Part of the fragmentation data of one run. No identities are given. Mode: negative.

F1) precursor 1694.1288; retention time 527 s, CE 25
* 78.9578:44
* 98.2701:48
* 98.5055:44
* 152.9951:56
* 241.0120:192
* 283.2649:140
* 301.2220:54
* 303.2326:185
* 304.2375:49
* 419.2597:90
* 581.3126:93
* 582.3138:62
* 885.5541:809
* 886.5535:999

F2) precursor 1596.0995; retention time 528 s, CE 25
* 78.9577:30
* 87.6128:33
* 140.0106:47
* 196.0372:41
* 229.1956:38
* 281.2483:577
* 283.2426:295
* 327.2325:868
* 478.2940:140
* 762.5068:34
* 788.5236:999
* 789.5203:31

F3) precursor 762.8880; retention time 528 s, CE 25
* 140.0111:88
* 196.0369:69
* 229.1958:62
* 255.2329:818
* 256.2359:68
* 283.2432:434
* 284.2463:42
* 327.2330:999
* 328.2363:126
* 434.2688:40
* 452.2785:203

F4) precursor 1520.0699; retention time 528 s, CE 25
* 84.7224:35
* 140.0109:41
* 229.1959:41
* 255.2329:561
* 283.2431:300
* 327.2329:826
* 452.2787:152
* 762.5082:999

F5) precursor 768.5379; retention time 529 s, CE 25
* 113.0232:44
* 197.2106:46
* 255.2328:256
* 256.2359:243
* 257.2397:53
* 260.2455:56
* 279.2327:100
* 280.2352:56
* 303.2323:361
* 304.2366:411
* 305.2388:219
* 467.5015:41
* 481.3144:57
* 768.5384:999

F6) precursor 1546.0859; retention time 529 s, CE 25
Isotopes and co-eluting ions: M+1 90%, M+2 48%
* 87.6129:36
* 140.0110:46
* 196.0373:35
* 229.1959:41
* 281.2486:605
* 283.2430:316
* 327.2329:855
* 478.2938:145
* 788.5241:999

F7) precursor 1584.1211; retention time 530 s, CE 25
* 82.5035:31
* 85.1702:33
* 168.0422:36
* 255.2327:541
* 259.2429:45
* 279.2329:815
* 303.2328:768
* 480.3088:137
* 742.5399:999
* 766.5396:977
* 802.5673:52
* 826.5647:48

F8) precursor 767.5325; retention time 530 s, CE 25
* 75.0077:46
* 113.0237:35
* 168.0430:47
* 255.2329:617
* 256.2359:308
* 259.2427:63
* 260.2466:55
* 279.2337:89
* 301.2086:72
* 303.2329:999
* 304.2363:852
* 480.3080:86
* 481.3151:67
* 767.5377:941

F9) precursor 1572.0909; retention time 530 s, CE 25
* 115.2342:387
* 124.8899:345
* 140.0095:342
* 279.2340:463
* 281.2488:693
* 283.2408:632
* 327.2324:999
* 328.2372:761
* 754.5343:572
* 762.5134:445
* 763.5045:531
* 788.5270:592
* 789.5298:611
* 790.5357:696

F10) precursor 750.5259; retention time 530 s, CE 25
* 78.9580:40
* 168.0422:98
* 255.2325:43
* 256.2359:48
* 269.2481:75
* 281.2484:100
* 282.2518:133
* 283.2541:73
* 301.2163:142
* 689.5629:53
* 690.5638:999
* 750.5250:310

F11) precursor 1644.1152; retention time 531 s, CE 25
* 78.9579:43
* 152.9952:51
* 223.0007:53
* 241.0115:175
* 283.2641:149
* 284.2664:39
* 303.2322:185
* 304.2363:41
* 419.2561:104
* 420.2602:36
* 581.3110:81
* 582.3144:47
* 885.5495:911
* 886.5538:999

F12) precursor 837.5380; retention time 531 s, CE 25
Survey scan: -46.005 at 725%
* 78.9575:292
* 152.9950:414
* 283.2641:500
* 284.2692:732
* 285.2699:253
* 301.2018:457
* 301.2450:364
* 419.2610:223
* 420.2617:329
* 421.2632:332
* 422.2683:221
* 750.5136:999
* 777.5486:222
* 837.5422:570

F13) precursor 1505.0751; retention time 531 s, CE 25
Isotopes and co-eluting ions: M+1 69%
* 83.0574:36
* 152.9950:31
* 255.2328:241
* 281.2484:599
* 301.2303:44
* 687.5479:176
* 747.5186:999
* 747.6736:33

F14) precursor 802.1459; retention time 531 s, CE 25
* 255.2328:324
* 279.2327:999
* 480.3097:62
* 742.5397:552

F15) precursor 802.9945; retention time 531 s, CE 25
* 255.2328:316
* 279.2329:999
* 280.2361:95
* 480.3099:54
* 742.5400:418
* 743.5430:54

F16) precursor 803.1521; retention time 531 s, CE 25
* 255.2328:346
* 256.2362:162
* 279.2329:999
* 280.2362:542
* 480.3097:47
* 481.3129:41
* 742.5395:104
* 743.5431:626

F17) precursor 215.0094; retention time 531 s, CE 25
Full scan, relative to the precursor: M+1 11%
* 214.9602:9
* 215.0094:999
* 215.1274:9

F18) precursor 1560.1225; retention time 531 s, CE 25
* 82.5036:36
* 255.2328:292
* 279.2328:913
* 480.3096:66
* 742.5397:999
* 802.5620:49

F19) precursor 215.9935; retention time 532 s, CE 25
* 144.0085:22
* 215.9930:999

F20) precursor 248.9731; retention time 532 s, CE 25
* 248.9731:999
* 249.0358:11
* 249.0481:5
* 249.1497:12

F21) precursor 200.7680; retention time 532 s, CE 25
* 108.6259:926
* 109.9793:840
* 128.2579:999

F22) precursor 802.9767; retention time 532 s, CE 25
* 255.2328:349
* 279.2329:999
* 280.2363:100
* 480.3090:60
* 742.5401:351
* 743.5430:181

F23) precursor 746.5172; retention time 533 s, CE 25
* 89.0233:228
* 101.0234:180
* 119.0340:152
* 255.2329:118
* 279.2321:151
* 280.2364:220
* 281.2396:191
* 301.2148:225
* 303.2330:999
* 460.2829:167
* 537.5076:210
* 538.5118:537
* 700.5663:856
* 746.5212:466

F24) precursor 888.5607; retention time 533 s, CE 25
* 78.9576:31
* 131.0341:93
* 241.0101:95
* 242.0158:34
* 243.0141:39
* 279.2335:48
* 283.2638:69
* 284.2679:53
* 303.2327:59
* 304.2363:67
* 305.2390:39
* 420.2613:37
* 583.3171:66
* 888.5616:999

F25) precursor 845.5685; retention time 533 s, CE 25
* 87.0076:301
* 87.9749:36
* 88.0029:999
* 110.9445:37
* 144.8992:37
* 279.2326:129
* 301.2179:135
* 742.5424:48
* 845.5582:49

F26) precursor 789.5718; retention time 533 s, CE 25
* 78.9577:36
* 140.0109:125
* 196.0373:95
* 229.1954:62
* 230.1994:43
* 281.2486:985
* 282.2521:580
* 283.2429:412
* 284.2464:362
* 301.2424:33
* 327.2329:999
* 328.2364:888
* 478.2942:178
* 479.2979:163

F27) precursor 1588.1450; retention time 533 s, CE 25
* 255.2330:188
* 256.2358:81
* 279.2330:999
* 280.2364:480
* 281.2477:247
* 282.2516:112
* 742.5401:265
* 743.5441:408
* 744.5484:208
* 762.5056:35
* 768.5552:262
* 769.5599:394
* 770.5621:218

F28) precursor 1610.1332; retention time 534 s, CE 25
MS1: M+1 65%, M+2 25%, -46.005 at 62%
* 255.2329:342
* 279.2330:999
* 281.2480:340
* 301.2237:65
* 303.2329:849
* 327.2328:67
* 329.2480:55
* 480.3087:64
* 506.3260:77
* 742.5397:840
* 766.5429:191
* 768.5554:228
* 792.5547:835
* 802.5742:56

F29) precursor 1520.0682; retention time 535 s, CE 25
* 84.7222:33
* 140.0112:39
* 229.1956:43
* 255.2327:501
* 283.2430:276
* 327.2328:788
* 452.2781:163
* 762.5081:999

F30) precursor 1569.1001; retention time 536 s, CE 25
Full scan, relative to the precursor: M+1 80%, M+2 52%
* 78.9579:326
* 152.9953:559
* 283.2642:999
* 284.2686:326
* 303.2318:281
* 419.2570:897
* 420.2584:273
* 437.2677:325
* 438.2720:123
* 439.2238:116
* 723.4979:987
* 724.4996:911
* 810.5309:628
* 811.5325:715

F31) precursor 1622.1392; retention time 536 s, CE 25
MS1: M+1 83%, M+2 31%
* 77.5872:36
* 89.3947:50
* 255.2332:255
* 269.2491:290
* 279.2330:883
* 283.2412:148
* 301.2039:66
* 327.2330:503
* 480.3105:39
* 494.3254:89
* 742.5396:917
* 804.5551:999
* 804.7225:48
* 864.5661:56

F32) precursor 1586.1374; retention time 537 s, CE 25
* 255.2327:181
* 256.2363:40
* 279.2329:999
* 280.2361:255
* 281.2485:216
* 282.2519:56
* 480.3094:34
* 506.3256:31
* 742.5401:372
* 743.5434:332
* 768.5554:348
* 769.5585:360

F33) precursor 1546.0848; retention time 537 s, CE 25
* 140.0108:59
* 196.0378:41
* 229.1955:46
* 255.2331:448
* 281.2487:349
* 283.2431:287
* 301.2226:44
* 303.2332:314
* 327.2331:999
* 452.2794:124
* 478.2953:85
* 738.5085:222
* 762.5087:615
* 788.5244:639

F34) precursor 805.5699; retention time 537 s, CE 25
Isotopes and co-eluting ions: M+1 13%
* 255.2328:235
* 256.2361:267
* 257.2390:140
* 258.2409:37
* 279.2330:609
* 280.2362:838
* 281.2392:442
* 282.2424:159
* 481.3109:34
* 482.3149:56
* 483.3179:37
* 743.5465:79
* 744.5461:122
* 745.5491:999

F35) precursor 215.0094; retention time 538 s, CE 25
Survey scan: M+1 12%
* 214.9606:5
* 215.0093:999
* 215.0488:6
* 215.0582:9
* 215.1278:9

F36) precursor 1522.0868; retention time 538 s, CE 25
* 140.0109:37
* 255.2328:397
* 256.2360:100
* 259.2430:67
* 303.2328:999
* 304.2362:311
* 452.2782:98
* 453.2824:35
* 738.5084:518
* 739.5117:467

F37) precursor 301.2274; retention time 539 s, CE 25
* 76.6053:943
* 76.8099:920
* 201.0174:999

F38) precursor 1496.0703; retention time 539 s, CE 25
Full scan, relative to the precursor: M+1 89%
* 255.2328:383
* 259.2430:63
* 303.2329:999
* 452.2788:95
* 738.5087:732

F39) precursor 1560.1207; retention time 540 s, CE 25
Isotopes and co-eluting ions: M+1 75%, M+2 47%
* 82.5035:37
* 255.2329:330
* 279.2328:895
* 301.2313:54
* 303.2331:90
* 304.2346:52
* 480.3112:54
* 739.5115:39
* 742.5402:999
* 802.5590:52

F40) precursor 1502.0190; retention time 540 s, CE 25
* 140.0112:57
* 196.0373:48
* 229.1964:37
* 255.2328:835
* 259.2431:61
* 283.2430:216
* 303.2330:999
* 304.2356:69
* 327.2326:605
* 452.2791:236
* 738.5083:599
* 739.5129:60
* 740.5167:38
* 762.5090:666

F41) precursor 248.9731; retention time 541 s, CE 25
* 248.9730:999
* 249.0355:11
* 249.1496:6

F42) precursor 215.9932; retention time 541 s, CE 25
* 144.0080:26
* 215.9932:999

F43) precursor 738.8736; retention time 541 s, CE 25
* 140.0109:37
* 255.2328:441
* 259.2435:71
* 303.2329:999
* 304.2363:85
* 452.2788:89

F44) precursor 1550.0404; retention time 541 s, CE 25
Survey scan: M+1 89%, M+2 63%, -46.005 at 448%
* 78.9580:173
* 152.9949:311
* 255.2321:206
* 283.2642:792
* 303.2327:536
* 304.2368:165
* 329.2487:274
* 419.2575:683
* 437.2680:255
* 723.4980:999
* 764.5231:151
* 765.5266:267
* 766.5330:149
* 810.5299:733

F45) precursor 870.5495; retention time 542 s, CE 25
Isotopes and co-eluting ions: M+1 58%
* 112.9846:999
* 255.2329:51
* 279.2336:31
* 301.2185:175
* 303.2322:129
* 378.3102:30
* 559.3658:31
* 738.5056:37
* 870.5474:60

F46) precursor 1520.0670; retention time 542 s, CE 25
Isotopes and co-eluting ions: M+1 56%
* 140.0108:40
* 255.2027:42
* 255.2327:577
* 259.2426:51
* 283.2428:105
* 301.2094:60
* 303.2325:999
* 327.2327:270
* 452.2793:169
* 452.3419:31
* 701.5618:190
* 702.5652:191
* 738.5089:724
* 762.5097:330

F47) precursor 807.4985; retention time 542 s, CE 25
* 140.0111:74
* 255.2329:494
* 256.2358:309
* 259.2426:49
* 281.2428:58
* 301.2149:101
* 303.2330:961
* 304.2359:811
* 327.2331:108
* 452.2778:92
* 453.2832:109
* 720.4729:54
* 739.5123:999
* 747.5645:93

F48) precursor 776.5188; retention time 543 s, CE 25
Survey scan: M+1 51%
* 140.0107:58
* 229.1959:59
* 253.2172:208
* 255.2329:98
* 269.2484:733
* 279.2328:118
* 280.2360:168
* 281.2463:195
* 282.2515:113
* 283.2384:360
* 284.2677:155
* 327.2328:999
* 466.2921:173
* 716.5190:148

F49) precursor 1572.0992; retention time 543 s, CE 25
* 140.0110:38
* 255.2321:86
* 259.2426:63
* 281.2486:410
* 303.2329:999
* 329.2484:132
* 478.2935:89
* 764.5240:828

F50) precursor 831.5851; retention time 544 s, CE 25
* 255.2320:66
* 256.2360:54
* 279.2327:671
* 280.2361:807
* 281.2416:549
* 282.2513:322
* 283.2548:154
* 301.2101:77
* 306.2515:60
* 508.3306:42
* 769.5569:54
* 770.5615:144
* 771.5637:999
* 771.7212:58

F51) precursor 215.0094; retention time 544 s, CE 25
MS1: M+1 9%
* 215.0093:999
* 215.0586:9
* 215.1275:10

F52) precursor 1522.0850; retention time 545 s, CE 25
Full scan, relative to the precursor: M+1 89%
* 255.2332:75
* 259.2430:54
* 281.2484:336
* 303.2327:999
* 329.2482:35
* 478.2939:82
* 738.5079:107
* 764.5234:673

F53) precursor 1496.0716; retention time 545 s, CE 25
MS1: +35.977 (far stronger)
* 140.0106:38
* 168.0542:35
* 196.0376:33
* 214.2460:35
* 255.2327:406
* 256.2359:92
* 259.2424:46
* 301.2320:160
* 303.2327:999
* 304.2363:348
* 452.2767:81
* 453.2752:40
* 738.5057:512
* 739.5114:527

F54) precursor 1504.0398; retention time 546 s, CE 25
* 140.0109:33
* 255.2328:202
* 256.2358:42
* 259.2432:60
* 281.2485:227
* 282.2520:57
* 303.2328:999
* 304.2363:315
* 452.2774:45
* 478.2943:44
* 738.5089:220
* 739.5119:234
* 764.5235:244
* 765.5276:264

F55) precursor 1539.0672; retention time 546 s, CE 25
* 85.9478:44
* 86.0593:40
* 152.9951:81
* 205.9067:34
* 279.2329:901
* 280.2365:287
* 283.2643:335
* 284.2668:110
* 301.2097:72
* 493.2898:34
* 511.3024:44
* 773.5348:999
* 773.6986:37
* 774.5376:935

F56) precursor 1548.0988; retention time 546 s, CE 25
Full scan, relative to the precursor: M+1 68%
* 140.0110:31
* 255.2328:38
* 259.2429:58
* 281.2486:376
* 303.2328:999
* 304.2366:44
* 329.2483:32
* 478.2941:81
* 764.5237:698

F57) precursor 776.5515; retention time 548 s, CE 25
* 253.2171:159
* 255.2332:92
* 269.2487:364
* 279.2329:131
* 280.2365:209
* 281.2477:371
* 282.2516:267
* 283.2377:77
* 283.2700:289
* 284.2678:305
* 327.2327:500
* 466.2931:83
* 716.5220:115
* 776.5433:999

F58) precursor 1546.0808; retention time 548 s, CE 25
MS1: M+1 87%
* 231.3349:45
* 255.2331:406
* 259.2414:62
* 279.2326:56
* 281.2513:141
* 283.2398:53
* 303.2332:999
* 327.2323:249
* 452.2775:96
* 702.5684:44
* 738.5079:320
* 762.5085:279
* 764.5231:292
* 788.5234:116

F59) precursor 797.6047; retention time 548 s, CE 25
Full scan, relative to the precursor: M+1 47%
* 241.2170:334
* 283.2639:33
* 288.2925:999
* 303.2327:91
* 466.2943:57
* 737.5838:659

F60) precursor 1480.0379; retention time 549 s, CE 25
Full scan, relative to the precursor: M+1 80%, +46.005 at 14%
* 140.0107:40
* 196.0372:34
* 255.2329:348
* 259.2433:52
* 279.2329:999
* 281.2486:319
* 303.2329:845
* 329.2489:38
* 452.2797:60
* 478.2957:80
* 714.5083:604
* 764.5236:619

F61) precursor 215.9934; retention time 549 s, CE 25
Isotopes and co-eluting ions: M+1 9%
* 144.0082:23
* 215.9932:999

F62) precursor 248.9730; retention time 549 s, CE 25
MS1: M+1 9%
* 248.9114:8
* 248.9731:999
* 249.0349:8
* 249.1495:5

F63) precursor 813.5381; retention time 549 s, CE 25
* 78.9578:233
* 152.9952:486
* 283.2637:366
* 284.2673:604
* 285.2700:351
* 303.2329:617
* 304.2367:882
* 305.2397:532
* 420.2617:383
* 421.2624:435
* 438.2727:159
* 726.5076:999
* 753.5544:840
* 813.5488:397

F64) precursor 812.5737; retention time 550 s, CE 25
* 78.9579:262
* 152.9951:490
* 283.2643:597
* 284.2677:618
* 285.2703:242
* 303.2329:720
* 304.2363:724
* 305.2394:300
* 419.2561:282
* 420.2603:456
* 421.2630:298
* 438.2706:205
* 725.5045:999
* 752.5513:675

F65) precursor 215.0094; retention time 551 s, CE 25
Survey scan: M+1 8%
* 214.9597:9
* 215.0093:999
* 215.0482:6
* 215.0573:6
* 215.1282:9

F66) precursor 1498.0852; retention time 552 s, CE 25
* 255.2328:320
* 256.2362:76
* 279.2328:999
* 280.2364:267
* 452.2783:59
* 714.5082:406
* 715.5123:374

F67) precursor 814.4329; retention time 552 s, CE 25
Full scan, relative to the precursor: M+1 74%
* 141.9596:114
* 152.9944:83
* 179.8909:67
* 196.8952:117
* 255.2323:201
* 279.2332:252
* 283.2416:235
* 327.2329:552
* 391.2213:70
* 436.2821:163
* 746.5153:495
* 754.3885:579
* 796.4210:143
* 814.4292:999

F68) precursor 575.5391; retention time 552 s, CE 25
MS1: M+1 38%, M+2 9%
* 244.2651:42
* 266.2489:157
* 270.2816:33
* 499.5212:55
* 529.5328:999

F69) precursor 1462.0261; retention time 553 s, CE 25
* 229.1959:40
* 255.2328:314
* 279.2328:999
* 283.2428:281
* 327.2327:770
* 418.2737:61
* 436.2834:204
* 452.2796:57
* 714.5080:605
* 715.5140:32
* 746.5134:861

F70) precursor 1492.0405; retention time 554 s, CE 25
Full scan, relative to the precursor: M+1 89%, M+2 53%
* 78.9577:32
* 140.0116:54
* 255.2329:337
* 269.2484:486
* 279.2329:961
* 283.2429:302
* 301.2270:75
* 327.2329:830
* 452.2783:56
* 466.2953:141
* 714.5073:618
* 776.5240:999

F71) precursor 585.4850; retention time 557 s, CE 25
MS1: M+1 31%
* 110.9409:270
* 159.0832:293
* 169.0531:289
* 207.0046:299
* 255.2321:874
* 301.2007:999
* 301.2440:829
* 378.1216:290

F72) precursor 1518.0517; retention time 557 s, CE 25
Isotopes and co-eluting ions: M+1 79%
* 86.2796:54
* 140.0103:51
* 196.0368:63
* 229.1958:46
* 269.2482:399
* 279.2322:999
* 281.2480:358
* 283.2430:222
* 301.2259:190
* 327.2324:674
* 466.2927:150
* 478.2944:76
* 740.5243:534
* 776.5215:761

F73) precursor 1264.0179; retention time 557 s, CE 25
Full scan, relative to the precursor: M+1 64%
* 197.2367:33
* 279.2327:999
* 281.2478:342
* 301.2277:187
* 478.2963:58
* 740.5242:628

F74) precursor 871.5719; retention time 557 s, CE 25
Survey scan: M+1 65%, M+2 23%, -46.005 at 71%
* 112.9846:158
* 132.1188:28
* 241.0119:119
* 259.2429:38
* 301.2252:29
* 303.2324:260
* 308.1134:25
* 373.0380:25
* 405.2768:204
* 551.1122:30
* 567.3355:66
* 585.3436:40
* 811.6126:27
* 871.5764:999

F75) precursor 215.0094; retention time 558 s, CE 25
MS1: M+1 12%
* 215.0094:999
* 215.0485:5
* 215.0585:9
* 215.1284:10

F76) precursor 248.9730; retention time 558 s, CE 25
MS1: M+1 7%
* 248.9111:7
* 248.9730:999
* 249.0340:8
* 249.1501:8

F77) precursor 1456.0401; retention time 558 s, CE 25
* 255.2328:146
* 256.2361:34
* 279.2329:999
* 280.2363:288
* 281.2487:195
* 282.2513:48
* 452.2788:39
* 478.2942:33
* 714.5065:187
* 715.5106:185
* 740.5238:190
* 741.5272:228

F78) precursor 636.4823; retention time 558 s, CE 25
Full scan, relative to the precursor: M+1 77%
* 112.9846:999
* 301.2057:433
* 447.3505:295
* 485.9457:264
* 578.7300:316

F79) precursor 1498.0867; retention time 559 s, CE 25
* 140.0107:52
* 255.2330:76
* 279.2328:999
* 280.2364:264
* 281.2484:247
* 282.2534:72
* 301.2111:89
* 714.5054:118
* 715.5110:100
* 740.5242:316
* 741.5299:269
* 830.6824:31
* 1341.5377:33
* 1493.1555:32

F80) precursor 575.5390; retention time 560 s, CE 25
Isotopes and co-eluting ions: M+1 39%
* 87.6503:104
* 98.2174:81
* 100.2829:98
* 107.7870:88
* 116.5270:97
* 138.7923:80
* 141.4647:93
* 152.7851:74
* 153.2445:82
* 226.2892:97
* 301.2230:353
* 529.5310:999

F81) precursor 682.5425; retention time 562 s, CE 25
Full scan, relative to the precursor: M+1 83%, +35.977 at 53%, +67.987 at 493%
* 112.9846:599
* 115.9202:368
* 361.1284:445
* 636.5396:999

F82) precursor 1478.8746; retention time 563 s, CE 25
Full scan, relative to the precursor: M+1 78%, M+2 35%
* 87.0078:204
* 101.0229:97
* 143.0338:93
* 158.0448:219
* 186.0404:99
* 243.8832:104
* 279.2335:176
* 301.2104:295
* 301.2456:119
* 301.3045:91
* 306.0827:786
* 1152.6124:107
* 1454.4656:97
* 1478.8740:999

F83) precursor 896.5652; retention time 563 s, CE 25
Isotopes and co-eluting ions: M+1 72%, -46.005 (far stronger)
* 112.9846:999
* 227.1535:50
* 277.2190:33
* 279.2333:61
* 283.2646:31
* 303.2337:33
* 764.5162:31

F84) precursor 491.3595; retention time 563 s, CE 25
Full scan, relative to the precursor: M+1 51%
* 99.9966:255
* 301.2235:999
* 316.9106:324
* 343.9278:294

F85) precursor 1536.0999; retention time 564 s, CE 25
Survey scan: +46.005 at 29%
* 255.2321:368
* 257.2269:119
* 279.2322:148
* 281.2488:97
* 283.2646:412
* 284.2670:100
* 285.2587:123
* 301.2177:999
* 302.2206:225
* 303.2334:172
* 329.2479:656
* 330.2517:234
* 764.5223:959
* 765.5269:946

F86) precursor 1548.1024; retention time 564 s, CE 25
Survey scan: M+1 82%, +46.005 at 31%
* 140.0110:67
* 255.2325:602
* 257.2268:93
* 279.2328:975
* 283.2654:248
* 285.2596:100
* 301.2199:355
* 303.2337:111
* 327.2322:135
* 329.2489:527
* 452.2766:82
* 714.5052:495
* 764.5243:999
* 776.5214:99

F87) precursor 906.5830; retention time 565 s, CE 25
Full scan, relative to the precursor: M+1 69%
* 112.9847:999
* 188.8077:56
* 303.2318:54
* 365.2876:49
* 381.3092:45
* 743.9838:45
* 846.6035:55

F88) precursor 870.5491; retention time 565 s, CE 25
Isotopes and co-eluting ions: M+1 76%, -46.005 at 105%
* 112.9847:999
* 191.1801:140
* 283.2668:362
* 301.2014:307
* 301.2408:254
* 303.2323:333
* 327.2320:897
* 604.2510:160
* 818.5759:746
* 820.5725:327

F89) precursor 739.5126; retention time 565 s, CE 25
* 140.0108:70
* 196.0371:43
* 255.2329:456
* 256.2361:297
* 259.2429:71
* 260.2460:52
* 303.2328:999
* 304.2362:920
* 452.2773:79
* 453.2826:88
* 739.5117:519

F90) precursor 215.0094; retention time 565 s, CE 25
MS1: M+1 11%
* 214.9609:7
* 214.9705:5
* 215.0094:999
* 215.0588:8
* 215.1279:11

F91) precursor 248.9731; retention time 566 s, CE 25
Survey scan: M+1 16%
* 248.9730:999
* 249.0361:12
* 249.1492:5

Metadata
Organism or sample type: Mus musculus
MS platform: Thermo Q Exactive Plus Orbitrap
Time: 3 h NAC
Genotype: wild type
Method: negative mode, reversed phase C18
Material: liver
Treatment: 24 h fasting then N-acetylcysteine
Sample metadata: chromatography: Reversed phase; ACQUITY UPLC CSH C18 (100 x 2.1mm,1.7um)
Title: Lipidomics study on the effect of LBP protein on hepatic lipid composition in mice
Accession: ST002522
